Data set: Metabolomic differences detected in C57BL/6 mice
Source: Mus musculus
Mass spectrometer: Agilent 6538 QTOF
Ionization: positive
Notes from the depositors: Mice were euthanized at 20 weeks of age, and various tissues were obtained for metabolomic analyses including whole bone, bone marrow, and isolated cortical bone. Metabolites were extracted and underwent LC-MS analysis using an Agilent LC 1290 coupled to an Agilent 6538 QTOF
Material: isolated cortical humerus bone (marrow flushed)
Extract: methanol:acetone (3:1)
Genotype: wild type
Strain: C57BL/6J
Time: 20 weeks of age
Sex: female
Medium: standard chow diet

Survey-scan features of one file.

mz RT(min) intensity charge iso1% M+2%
1184.824 6.11 2.5e3 2 158 -
782.053 6.13 9.5e3 - - -
339.176 6.13 9.3e3 - - -
1504.146 6.13 7.8e3 1 85 97
840.513 6.13 7.5e3 - - -
1540.111 6.13 7.5e3 1 90 -
781.042 6.13 6.9e3 - - -
408.749 6.13 6.1e3 - - -
842.521 6.13 6.1e3 1 42 -
1160.324 6.13 5.3e3 2 106 -
1167.313 6.13 4.7e3 - - -
1169.328 6.13 4.6e3 - - -
1179.810 6.13 3.8e3 - - -
1178.811 6.13 3.1e3 - - -
901.499 6.13 3.1e3 - - -
1172.328 6.13 3.0e3 - - -
855.482 6.13 2.6e3 - - -
899.480 6.13 2.5e3 - - -
775.027 6.16 8.3e3 - - -
769.046 6.16 8.1e3 - - -
1148.329 6.16 8.0e3 2 102 -
1514.096 6.16 7.0e3 1 112 -
774.021 6.16 4.8e3 - - -
1142.837 6.16 4.8e3 - - -
1503.133 6.16 4.6e3 - - -
1141.331 6.16 4.4e3 2 94 -
1154.826 6.16 4.1e3 - - -
1147.319 6.16 3.7e3 - - -
400.758 6.16 3.6e3 - - -
903.525 6.16 3.0e3 - - -
1177.807 6.16 2.5e3 - - -
838.552 6.18 9.8e3 1 45 -
770.049 6.18 9.5e3 - - -
395.741 6.18 8.7e3 2 51 -
1480.145 6.18 8.3e3 1 83 54
1466.102 6.18 7.2e3 1 84 -
1135.313 6.18 6.7e3 2 110 -
1123.315 6.18 6.7e3 2 94 -
1478.127 6.18 6.5e3 1 74 -
1129.330 6.18 6.5e3 2 74 -
764.020 6.18 5.8e3 - - -
746.054 6.18 4.8e3 - - -
752.509 6.18 4.5e3 - - -
397.209 6.18 4.5e3 - - -
415.257 6.18 3.8e3 - - -
386.757 6.18 2.8e3 - - -
881.554 6.18 2.6e3 - - -
476.307 6.18 2.4e3 - - -
313.165 6.20 8.1e3 - - -
1454.131 6.20 7.6e3 1 83 -
704.511 6.20 6.6e3 - - -
756.033 6.20 6.0e3 - - -
826.461 6.20 5.9e3 - - -
1122.307 6.20 3.7e3 - - -
311.162 6.20 3.6e3 - - -
389.250 6.20 2.6e3 - - -
898.467 6.20 2.1e3 - - -
841.517 6.22 8.6e3 - - -
394.745 6.22 6.7e3 - - -
852.526 6.22 4.4e3 - - -
876.496 6.22 4.1e3 - - -
305.154 6.22 2.4e3 - - -
864.560 6.22 2.3e3 - - -
389.751 6.22 2.3e3 - - -
892.521 6.22 2.2e3 - - -
914.551 6.22 2.2e3 - - -
192.155 6.25 8.1e3 - - -
714.534 6.25 5.9e3 - - -
464.345 6.25 4.7e3 - - -
450.289 6.25 4.1e3 - - -
949.513 6.25 3.9e3 1 69 92
198.081 6.25 3.7e3 - - -
923.491 6.25 3.2e3 1 69 -
872.452 6.25 3.1e3 - - -
912.550 6.25 3.0e3 - - -
861.533 6.25 3.0e3 - - -
937.543 6.25 2.4e3 - - -
524.289 6.25 2.1e3 - - -
916.503 6.25 2.0e3 - - -
570.272 6.27 5.2e3 1 50 -
256.127 6.27 4.7e3 - - -
886.530 6.27 3.8e3 - - -
921.493 6.27 3.8e3 - - -
971.495 6.27 2.9e3 - - -
907.516 6.27 2.8e3 1 74 -
567.269 6.27 1.9e3 - - -
969.485 6.27 1.8e3 - - -
592.256 6.27 1.6e3 - - -
546.279 6.29 1.0e4 2 57 -
535.811 6.29 6.9e3 - - -
879.586 6.29 6.4e3 1 72 -
440.294 6.29 5.3e3 2 48 -
813.534 6.29 5.2e3 - - -
254.144 6.29 4.0e3 - - -
943.474 6.29 3.9e3 1 58 69
888.553 6.29 3.7e3 1 75 -
934.527 6.29 3.4e3 - - -
947.492 6.29 2.8e3 1 70 -
438.282 6.29 2.4e3 - - -
461.263 6.29 2.3e3 - - -
1053.591 6.29 2.2e3 - - -
973.513 6.29 2.0e3 - - -
989.488 6.29 1.7e3 - - -
428.789 6.31 1.0e4 - - -
836.529 6.31 9.0e3 1 57 -
441.301 6.31 8.9e3 2 76 -
931.553 6.31 5.1e3 - - -
911.548 6.31 5.0e3 - - -
899.557 6.31 4.0e3 - - -
891.528 6.31 3.8e3 - - -
901.557 6.31 3.6e3 - - -
935.544 6.31 3.3e3 1 64 -
793.552 6.31 3.1e3 - - -
905.534 6.31 3.1e3 1 67 -
927.517 6.31 2.7e3 - - -
451.286 6.31 2.7e3 - - -
955.533 6.31 2.6e3 - - -
199.985 6.31 2.4e3 - - -
472.240 6.31 2.3e3 - - -
893.540 6.31 2.0e3 - - -
920.552 6.31 1.7e3 - - -
177.019 6.31 1.6e3 - - -
186.105 6.31 1.5e3 - - -
933.545 6.34 4.8e3 - - -
548.288 6.34 4.6e3 - - -
603.523 6.34 3.6e3 - - -
925.512 6.34 3.5e3 - - -
452.269 6.34 3.4e3 - - -
466.281 6.34 3.3e3 - - -
112.891 6.34 1.9e3 - - -
929.522 6.34 1.9e3 - - -
848.527 6.34 1.8e3 - - -
498.278 6.34 1.6e3 - - -
960.537 6.34 1.4e3 - - -
851.554 6.36 8.6e3 1 74 -
111.943 6.36 6.1e3 - - -
887.548 6.36 5.9e3 - - -
440.301 6.36 5.2e3 - - -
191.038 6.36 4.7e3 - - -
873.540 6.36 3.6e3 1 70 -
226.152 6.36 3.0e3 - - -
130.155 6.36 2.7e3 - - -
859.517 6.36 2.7e3 - - -
884.516 6.36 1.8e3 - - -
473.245 6.36 1.8e3 - - -
125.964 6.36 1.6e3 - - -
240.235 6.36 1.6e3 - - -
991.490 6.36 1.6e3 - - -
135.923 6.38 7.6e3 - - -
910.540 6.38 6.8e3 - - -
460.262 6.38 4.4e3 - - -
458.280 6.38 3.3e3 2 47 -
579.528 6.38 2.7e3 - - -
577.512 6.38 2.1e3 - - -
752.547 6.38 2.1e3 - - -
468.265 6.38 1.9e3 - - -
175.118 6.38 1.9e3 - - -
955.550 6.38 1.8e3 - - -
469.274 6.38 1.5e3 - - -
825.541 6.41 7.1e3 1 58 61
413.275 6.41 5.7e3 - - -
457.275 6.41 4.4e3 - - -
913.549 6.41 3.2e3 - - -
847.523 6.41 2.5e3 - - -
414.273 6.41 2.5e3 - - -
941.470 6.41 2.2e3 1 66 -
651.526 6.41 2.1e3 - - -
236.033 6.41 1.8e3 - - -
849.525 6.41 1.5e3 - - -
408.292 6.43 5.5e3 2 61 -
120.907 6.43 5.2e3 - - -
885.530 6.43 4.9e3 - - -
724.516 6.43 2.2e3 - - -
678.457 6.43 1.9e3 - - -
169.983 6.43 1.8e3 - - -
621.295 6.43 1.4e3 - - -
443.261 6.45 6.5e3 - - -
792.553 6.45 6.1e3 - - -
422.310 6.45 3.6e3 2 62 -
643.279 6.45 2.6e3 - - -
341.299 6.45 1.8e3 - - -
267.261 6.45 1.8e3 - - -
700.446 6.45 1.6e3 - - -
182.958 6.45 1.6e3 - - -
195.929 6.45 1.6e3 - - -
623.308 6.47 3.4e3 - - -
164.925 6.47 3.0e3 - - -
716.441 6.47 2.3e3 - - -
117.957 6.47 2.0e3 - - -
568.289 6.50 9.5e3 - - -
210.013 6.50 5.0e3 - - -
650.426 6.50 4.6e3 - - -
636.382 6.50 2.5e3 - - -
603.284 6.50 2.1e3 - - -
584.318 6.50 2.0e3 - - -
557.825 6.52 9.3e3 2 58 -
487.791 6.52 3.0e3 - - -
240.127 6.52 2.4e3 - - -
141.134 6.52 1.8e3 - - -
109.073 6.52 1.7e3 - - -
